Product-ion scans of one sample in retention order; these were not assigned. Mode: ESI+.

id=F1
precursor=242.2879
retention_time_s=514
peak_mz;Relative
108.073;7
115.052;3
129.054;15
135.101;6
186.074;6
196.202;9
200.117;4
242.288;100

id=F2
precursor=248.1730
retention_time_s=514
peak_mz;Relative
83.070;8
107.066;10
124.093;100
125.097;15
129.170;2
136.068;5
139.063;4
148.092;14
149.095;5
165.120;6
206.066;3

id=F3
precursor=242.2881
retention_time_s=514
peak_mz;Relative
113.017;8
114.019;7
131.081;4
141.069;7
157.066;11
173.114;7
178.105;8
184.116;7
201.113;3
225.116;7
226.150;9
242.288;100

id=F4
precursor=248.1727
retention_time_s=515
peak_mz;Relative
83.066;21
84.068;3
95.895;4
107.067;9
108.071;4
121.008;4
123.098;2
124.093;100
125.101;3
134.103;2
148.092;13
165.048;4
230.156;3

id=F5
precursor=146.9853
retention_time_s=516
peak_mz;Relative
100.957;12
122.975;6
123.971;100
133.958;6

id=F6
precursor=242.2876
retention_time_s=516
peak_mz;Relative
85.110;27
113.014;14
120.032;13
129.051;12
130.054;8
142.073;11
162.069;10
196.088;12
224.940;8
242.285;100

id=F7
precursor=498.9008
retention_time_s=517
peak_mz;Relative
80.957;11
83.064;10
85.035;5
90.984;100
101.079;28
102.132;4
124.945;7
131.092;4
158.971;19
173.136;5
174.016;8
184.888;5
216.062;11
222.921;8
226.953;49
252.880;9
257.083;5
268.308;5
276.207;5
335.248;4
339.314;7
342.873;6
401.324;7
435.327;7
453.344;7

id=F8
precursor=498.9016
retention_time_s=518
peak_mz;Relative
90.985;100
125.006;10
138.982;8
153.162;9
158.969;16
159.968;8
204.926;11
226.246;8
226.955;45
227.134;9
227.961;7
300.879;9
322.862;5
344.856;6
355.277;8
362.926;6
363.104;7
383.113;12
384.055;10
430.895;8
430.923;7
431.927;6

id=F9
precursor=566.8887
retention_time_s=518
peak_mz;Relative
79.064;6
90.984;100
142.954;6
158.965;11
171.078;6
222.912;6
226.953;39
228.991;6
280.884;9
282.282;53
282.313;7
283.282;7
287.149;4
294.944;5
298.015;7
309.324;6
310.311;28
313.910;6
322.872;6
324.864;9
329.349;5
340.874;4
362.863;4
362.925;10
430.920;5
434.941;8
543.961;6
544.359;6

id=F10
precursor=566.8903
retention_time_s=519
peak_mz;Relative
90.983;100
148.119;9
158.968;17
180.955;9
226.923;7
226.956;17
228.068;5
240.922;5
264.991;5
282.270;14
283.283;5
283.321;5
294.960;7
309.336;14
310.313;40
311.324;5
320.153;6
340.830;6
340.891;5
362.929;9
420.815;6
437.165;7
492.547;6
547.350;6
563.330;6
564.378;3
565.335;5

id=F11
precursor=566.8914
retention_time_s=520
peak_mz;Relative
83.092;7
90.983;100
91.062;8
158.967;9
226.172;6
226.956;50
228.151;5
243.849;8
282.286;12
282.310;11
282.747;4
283.288;6
300.270;7
305.987;4
309.158;5
310.314;26
310.786;4
322.867;9
336.939;5
346.870;4
362.947;10
430.920;15
498.893;5
510.563;4
520.589;7
521.360;9
521.582;4
564.376;6

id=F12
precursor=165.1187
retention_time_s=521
peak_mz;Relative
103.060;8
107.067;39
108.062;12
109.060;5
124.093;100
125.095;9
127.060;9
138.115;11
148.092;34

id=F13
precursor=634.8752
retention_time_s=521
peak_mz;Relative
87.053;13
90.984;100
92.991;10
107.061;7
108.994;8
123.120;10
124.942;6
158.970;30
162.059;7
226.879;6
226.958;35
227.944;7
228.964;6
258.284;6
282.287;8
297.993;8
309.329;7
310.316;32
311.315;9
312.333;6
313.205;6
322.864;8
327.349;10
359.209;7
447.311;8
482.528;8
489.313;11
631.393;12

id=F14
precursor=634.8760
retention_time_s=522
peak_mz;Relative
81.082;6
87.052;18
90.984;100
91.063;4
93.075;4
95.096;5
136.079;5
147.928;5
158.971;36
170.969;4
184.889;4
226.875;4
226.928;5
226.952;29
241.106;5
276.232;4
296.087;4
297.117;5
302.832;6
310.313;4
356.211;4
362.938;9
366.416;4
463.192;5
497.252;4
588.354;4
632.418;4
633.338;5

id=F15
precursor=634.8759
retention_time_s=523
peak_mz;Relative
79.062;4
82.047;9
87.053;11
90.983;100
135.083;4
140.088;3
140.962;4
156.017;6
158.969;9
159.972;5
162.948;5
184.073;4
184.887;4
208.003;4
226.951;32
250.252;4
284.884;5
295.165;5
311.321;4
340.843;4
341.300;4
362.936;12
364.860;4
430.917;7
450.295;5
534.944;5
544.352;4
633.131;4

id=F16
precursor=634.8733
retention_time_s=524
peak_mz;Relative
86.105;18
87.049;8
88.055;13
90.984;100
92.985;8
124.048;8
129.062;15
152.962;9
158.967;28
159.971;11
161.004;6
166.063;9
184.073;11
223.910;7
226.957;66
229.774;6
284.971;6
314.860;11
322.867;9
362.828;6
383.859;9
391.281;8
430.917;7
497.045;9
526.822;7
608.732;12
631.502;11
633.358;10

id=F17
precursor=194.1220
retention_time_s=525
peak_mz;Relative
77.046;5
79.059;8
107.055;97
108.059;16
124.096;8
135.050;100
136.057;6
137.094;6
149.119;7
151.109;9

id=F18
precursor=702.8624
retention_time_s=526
peak_mz;Relative
81.074;12
86.103;40
87.107;11
90.984;57
98.067;12
102.098;10
104.113;15
119.065;12
140.063;11
148.939;9
158.968;35
184.078;77
208.001;12
226.953;100
227.967;13
234.886;12
237.112;9
285.018;12
329.099;18
341.016;9
355.070;10
359.201;8
360.877;10
362.862;8
370.897;9
389.838;8
654.980;11
698.843;9

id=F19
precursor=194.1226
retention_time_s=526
peak_mz;Relative
80.055;5
96.089;6
106.080;5
107.055;44
108.086;5
135.050;100
167.046;5
194.122;23

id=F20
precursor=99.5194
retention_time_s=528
peak_mz;Relative
74.939;4
76.937;4
80.006;5
87.964;7
88.011;40
89.010;9
92.952;4
94.948;3
95.961;5
97.016;100
97.971;7
98.015;24

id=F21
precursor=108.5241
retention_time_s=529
peak_mz;Relative
79.007;18
84.010;10
88.010;35
89.011;10
91.974;7
93.013;19
96.016;9
97.018;100
98.014;38
98.956;9
106.020;73
107.020;28

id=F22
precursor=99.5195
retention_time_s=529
peak_mz;Relative
79.006;2
88.012;27
89.005;5
92.953;5
97.017;100
98.018;8

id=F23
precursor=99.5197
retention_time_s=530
peak_mz;Relative
74.947;6
77.019;7
84.951;4
87.964;5
88.012;41
88.032;15
89.009;10
90.009;6
92.955;8
93.954;4
97.017;100
98.014;22

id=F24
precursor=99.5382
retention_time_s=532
peak_mz;Relative
74.949;6
79.007;6
79.025;8
88.012;27
88.032;6
90.956;3
94.914;3
97.017;100
98.012;11

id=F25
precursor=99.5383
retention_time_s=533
peak_mz;Relative
75.006;8
84.953;8
87.007;10
88.012;36
88.030;9
90.001;13
90.947;7
92.957;13
94.013;8
97.017;100
98.013;23

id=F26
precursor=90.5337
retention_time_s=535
peak_mz;Relative
79.027;94
79.943;8
85.031;24
86.013;21
87.013;94
88.013;17
88.032;100
89.010;16

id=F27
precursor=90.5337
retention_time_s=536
peak_mz;Relative
75.952;5
76.005;14
77.025;10
78.008;12
79.025;57
80.937;11
81.917;14
86.025;13
87.012;95
88.015;14
88.031;100

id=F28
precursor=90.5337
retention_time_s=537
peak_mz;Relative
74.945;8
74.982;10
77.023;12
79.026;18
83.008;6
84.955;7
86.011;7
87.012;49
88.011;15
88.030;100
89.012;10

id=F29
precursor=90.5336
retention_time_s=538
peak_mz;Relative
79.027;77
87.010;100
88.009;50
88.031;83

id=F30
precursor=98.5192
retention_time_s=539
peak_mz;Relative
75.006;6
84.010;11
84.952;6
87.012;83
88.012;14
90.956;26
91.953;4
92.958;21
93.010;6
94.930;6
96.017;100
97.019;61

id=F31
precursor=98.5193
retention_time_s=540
peak_mz;Relative
74.931;3
74.946;4
76.940;3
81.945;3
84.011;4
87.011;100
88.015;18
88.031;6
88.958;3
89.956;3
90.954;19
96.016;73
97.018;24

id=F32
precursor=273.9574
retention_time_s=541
peak_mz;Relative
84.872;12
84.967;100
88.997;8
90.954;8
102.976;23
120.984;9
136.930;9
152.962;9
158.934;16
163.065;9
176.070;8
176.940;29
178.905;8
182.913;11
186.907;9
190.877;9
190.959;13
194.953;13
204.920;9
204.947;12
210.959;17
218.875;11
218.935;9
226.857;8
227.932;11
234.957;14
250.939;20
268.966;12

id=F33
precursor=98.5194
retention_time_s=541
peak_mz;Relative
77.025;7
78.007;13
79.009;7
87.012;100
88.032;7
89.011;5
89.954;4
90.955;23
92.955;9
95.020;5
96.017;83
97.016;45

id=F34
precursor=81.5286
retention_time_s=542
peak_mz;Relative
76.883;37
77.997;69
78.070;46
79.030;100

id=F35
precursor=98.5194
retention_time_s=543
peak_mz;Relative
75.006;4
78.007;5
79.012;4
79.945;3
84.013;4
86.025;3
87.012;100
88.014;4
88.033;7
88.960;4
90.058;6
90.954;16
92.956;4
96.017;69
97.016;12

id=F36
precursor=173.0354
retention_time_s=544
peak_mz;Relative
78.996;12
79.006;12
81.001;12
84.968;38
88.021;20
89.940;10
90.904;13
97.015;25
97.974;8
99.010;69
102.916;10
104.015;45
106.033;11
107.958;13
108.994;21
114.964;11
117.954;9
118.992;17
122.026;100
125.968;17
127.006;39
131.940;10
132.010;22
132.913;8
148.983;17
150.018;42
152.957;14
170.972;11

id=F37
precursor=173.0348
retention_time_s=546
peak_mz;Relative
79.003;41
81.002;20
84.967;16
88.019;19
88.960;6
89.003;7
92.911;11
97.013;7
97.976;6
99.007;26
102.020;6
102.954;7
102.975;17
104.016;17
108.903;6
108.996;7
117.046;8
119.001;7
122.025;100
125.966;7
127.000;32
131.988;13
132.009;36
133.014;6
140.031;8
140.957;8
150.020;68
158.090;7

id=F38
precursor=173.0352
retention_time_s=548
peak_mz;Relative
79.004;18
81.000;16
84.967;29
88.022;14
89.945;5
90.911;11
90.955;7
97.014;20
99.010;54
102.975;6
104.015;18
106.032;6
107.957;6
108.995;8
113.971;4
117.020;4
118.950;3
118.990;7
122.026;100
125.966;6
127.004;20
130.971;5
131.979;4
132.010;5
140.034;3
145.015;4
148.981;5
150.018;17

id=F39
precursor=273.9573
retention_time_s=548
peak_mz;Relative
84.967;55
102.975;12
134.957;8
145.920;7
146.909;7
164.920;8
165.924;7
169.929;6
180.970;9
181.920;9
182.929;7
184.991;9
186.942;7
192.913;7
198.936;7
202.939;8
202.964;8
203.915;8
204.953;12
207.954;8
219.941;8
230.961;7
234.955;100
235.955;23
238.919;8
244.903;8
253.947;8
258.906;8

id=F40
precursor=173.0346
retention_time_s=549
peak_mz;Relative
79.005;16
81.001;16
84.967;20
85.953;7
88.019;7
90.909;9
90.993;11
97.015;53
99.010;56
101.995;8
104.015;26
107.959;10
108.918;6
113.038;11
117.019;17
118.987;9
122.025;100
126.983;8
127.005;39
130.014;8
132.010;16
134.075;6
144.005;11
145.021;9
149.945;8
150.018;57
151.987;7
159.075;7

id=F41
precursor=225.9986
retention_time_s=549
peak_mz;Relative
74.961;28
79.006;12
89.952;14
90.955;24
97.974;11
102.963;13
116.979;14
117.990;21
118.949;40
118.972;22
125.948;15
125.964;12
131.988;12
135.951;20
136.957;12
145.937;28
149.019;18
150.968;12
156.980;15
160.980;16
169.948;13
174.991;100
178.985;44
184.977;12
193.001;23
200.951;15
201.948;12
208.996;12

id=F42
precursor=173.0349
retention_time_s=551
peak_mz;Relative
79.006;22
80.999;44
84.968;31
88.019;8
89.020;7
89.947;21
90.910;9
97.015;31
99.010;67
102.978;7
103.962;14
104.018;8
107.953;14
108.994;8
112.965;7
119.037;10
122.025;100
125.012;11
125.968;15
126.978;8
127.005;60
130.975;14
131.934;7
132.013;39
140.037;8
148.988;10
150.023;42
150.978;7

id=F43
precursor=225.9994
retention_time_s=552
peak_mz;Relative
98.975;20
101.959;21
113.970;13
114.977;17
115.981;12
116.978;61
117.986;27
118.949;15
128.960;14
131.979;22
132.980;16
134.964;13
138.970;19
140.987;16
142.960;12
145.933;19
157.982;12
158.994;13
163.945;24
166.967;12
174.988;100
178.979;15
184.976;78
196.927;14
200.950;18
201.951;12
207.989;15
210.920;14

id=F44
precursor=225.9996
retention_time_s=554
peak_mz;Relative
84.967;20
90.954;32
97.976;9
101.958;16
113.969;18
114.980;9
116.980;27
118.948;31
118.976;17
119.981;8
128.956;10
136.958;26
140.989;7
154.969;10
156.980;29
158.997;17
163.944;13
168.921;9
170.126;11
170.964;9
174.958;12
174.990;100
176.985;12
181.956;10
184.973;16
186.955;7
198.964;8
202.987;19

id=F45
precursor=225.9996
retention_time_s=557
peak_mz;Relative
74.960;12
84.967;22
90.956;28
97.979;15
107.958;20
113.970;13
114.978;12
116.977;25
118.942;9
122.974;33
126.975;8
128.958;16
136.957;15
138.969;8
145.934;9
153.958;8
154.970;15
156.979;22
166.962;16
174.989;100
178.951;9
184.972;56
185.976;13
186.969;16
189.949;11
193.960;8
196.961;13
207.989;14

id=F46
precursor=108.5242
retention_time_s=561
peak_mz;Relative
75.006;20
77.012;8
84.011;26
85.007;6
86.014;40
87.013;96
88.008;10
90.954;14
92.009;8
93.027;7
94.007;11
95.020;22
96.017;100
97.959;8
99.019;8
105.014;8

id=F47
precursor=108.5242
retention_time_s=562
peak_mz;Relative
87.012;66
90.955;27
93.018;7
95.002;3
96.016;100
97.017;22
97.959;6
99.019;7

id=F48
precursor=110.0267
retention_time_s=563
peak_mz;Relative
78.006;6
87.012;100
88.012;5
88.032;4
90.954;5
95.018;5
96.016;81
97.017;15
99.956;6
100.951;2
105.022;11
106.021;8

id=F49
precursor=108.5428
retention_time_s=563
peak_mz;Relative
74.955;9
77.011;12
78.010;26
82.075;8
86.013;67
87.011;100
88.963;6
90.956;19
93.017;8
95.019;19
95.075;7
96.017;62
97.954;6
99.952;18
105.023;11

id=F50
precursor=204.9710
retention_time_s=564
peak_mz;Relative
84.967;100
97.015;9
102.974;10
115.986;8
118.947;19
120.989;9
125.011;8
126.021;8
131.980;8
143.963;9
146.966;8
148.971;10
156.978;18
158.955;11
158.998;12
160.983;10
169.954;12
174.990;78
178.948;11
179.956;9
183.941;9
186.942;8
187.100;8
188.957;11
188.984;11
189.961;9
195.936;8
200.917;13

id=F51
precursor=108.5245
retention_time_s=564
peak_mz;Relative
78.006;18
80.022;6
84.011;21
86.013;7
87.011;100
90.954;5
96.017;70
97.014;9
97.959;5
104.003;7
104.026;5
105.006;6
105.020;15

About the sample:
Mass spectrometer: impact
Preparation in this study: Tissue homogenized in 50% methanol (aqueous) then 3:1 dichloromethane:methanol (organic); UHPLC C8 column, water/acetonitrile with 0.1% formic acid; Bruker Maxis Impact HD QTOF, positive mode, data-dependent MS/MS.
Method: organic extract, LC-MS positive
Run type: pooled QC
Data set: Leishmania major ear infection Apr 2017
Accession: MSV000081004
